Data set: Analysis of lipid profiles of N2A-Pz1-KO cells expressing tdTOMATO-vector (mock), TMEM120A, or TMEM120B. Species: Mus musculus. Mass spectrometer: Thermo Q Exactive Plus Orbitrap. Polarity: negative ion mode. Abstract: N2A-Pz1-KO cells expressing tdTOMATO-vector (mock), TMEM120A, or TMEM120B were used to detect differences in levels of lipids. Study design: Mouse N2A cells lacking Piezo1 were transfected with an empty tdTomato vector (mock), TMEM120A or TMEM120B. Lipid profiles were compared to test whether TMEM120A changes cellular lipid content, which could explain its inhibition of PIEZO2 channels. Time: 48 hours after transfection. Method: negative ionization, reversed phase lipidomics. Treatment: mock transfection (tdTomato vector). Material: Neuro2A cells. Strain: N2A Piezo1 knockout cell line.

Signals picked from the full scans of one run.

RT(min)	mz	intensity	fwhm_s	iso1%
11.76	630.3752	1.6e5	12	-
11.76	583.2450	7.3e4	20	-
11.76	347.1507	5.3e4	5	-
11.76	472.4369	5.2e4	6	-
11.77	810.2605	4.8e4	8	-
11.78	355.2851	1.1e5	13	21
11.78	958.5287	6.1e4	10	-
11.79	461.0146	1.5e5	39	-
11.80	217.0030	3.3e5	26	-
11.80	876.5251	1.7e5	10	55
11.80	631.3786	5.6e4	12	-
11.81	320.9968	4.7e4	24	-
11.81	323.2202	4.4e4	19	-
11.81	515.2575	4.2e4	10	-
11.82	319.2640	1.8e5	10	29
11.82	796.5268	1.2e5	10	22
11.82	433.2546	1.1e5	9	26
11.82	791.4890	9.0e4	15	-
11.82	495.4414	4.8e4	10	-
11.82	307.0413	4.1e4	9	-
11.83	375.2730	1.7e5	11	23
11.83	374.2766	1.2e5	11	-
11.83	373.0103	9.5e4	23	-
11.83	420.2420	8.0e4	13	-
11.83	465.4311	7.9e4	13	31
11.83	330.2695	5.5e4	10	-
11.83	780.5054	4.5e4	9	-
11.83	405.2232	4.4e4	13	-
11.84	352.2549	8.5e4	10	-
11.84	464.0150	5.7e4	22	-
11.85	551.0316	5.0e4	23	-
11.85	233.0297	4.6e4	30	-
11.85	792.4917	4.3e4	18	-
11.86	299.0059	7.2e4	30	-
11.86	714.8980	4.5e4	6	59
11.88	693.4724	4.3e4	18	67
11.88	306.0264	7.8e4	27	-
11.88	208.9909	5.0e4	26	-
11.90	403.2521	1.2e5	11	21
11.90	743.4873	5.7e4	21	-
11.90	261.0243	4.7e4	20	-
11.91	553.2729	4.7e4	11	-
11.92	413.2955	5.7e4	7	-
11.92	392.2417	4.2e4	10	-
11.92	370.3042	4.1e4	9	-
11.94	471.2701	1.2e5	11	31
11.94	805.4891	7.1e4	14	-
11.94	209.0043	4.1e4	27	-
11.94	638.4402	1.8e5	13	38
11.94	927.5390	4.4e4	24	-
11.95	390.2705	1.4e5	10	-
11.95	235.0224	6.5e4	25	-
11.95	371.2773	4.9e4	12	-
11.96	412.2922	2.0e5	10	-
11.96	709.4865	5.4e4	12	-
11.97	226.0576	2.0e5	31	10
11.97	369.2816	1.8e5	12	-
11.97	369.3008	1.4e5	13	-
11.97	291.0072	1.2e5	32	-
11.97	865.5055	9.8e4	13	65
11.97	414.2920	9.5e4	10	-
11.97	902.5403	8.3e4	12	51
11.97	521.3608	4.9e4	13	-
11.97	455.0133	4.8e4	24	-
11.97	788.5329	4.2e4	15	-
11.98	591.4029	8.3e4	13	-
11.98	1154.7172	7.8e4	10	23
11.99	475.3639	1.5e5	12	-
11.99	708.4831	1.3e5	11	-
12.00	265.0482	9.3e4	20	-
12.00	403.3236	4.7e4	13	-
12.00	746.4600	4.4e4	13	-
12.01	377.2672	1.2e5	9	-
12.01	401.2887	7.6e4	12	-
12.01	403.3428	1.6e5	11	-
12.01	206.0070	1.2e5	24	-
12.01	368.2851	4.6e4	12	-
12.01	523.4152	4.2e4	11	-
12.01	476.3672	4.2e4	14	-
12.02	664.4555	2.5e5	13	-
12.02	449.0416	9.9e4	23	-
12.02	423.3053	4.8e4	8	-
12.02	931.5211	4.4e4	23	-
12.02	397.3322	4.3e4	12	-
12.03	401.3079	4.8e4	24	-
12.04	357.2798	1.5e5	10	25
12.04	450.3242	7.9e4	9	21
12.05	536.3716	9.4e4	12	-
12.05	850.5850	4.3e4	12	-
12.06	404.3461	5.1e4	8	-
12.07	665.4589	9.8e4	14	34
12.07	531.0444	4.8e4	15	-
12.07	367.0385	1.7e5	27	-
12.07	362.9816	4.5e4	25	-
12.09	478.3181	6.1e4	19	-
12.09	796.5731	5.9e4	8	-
12.09	718.4665	4.1e4	7	-
12.10	822.5530	6.4e4	7	-
12.10	731.5353	6.2e4	9	40
12.10	817.5042	5.7e4	15	-
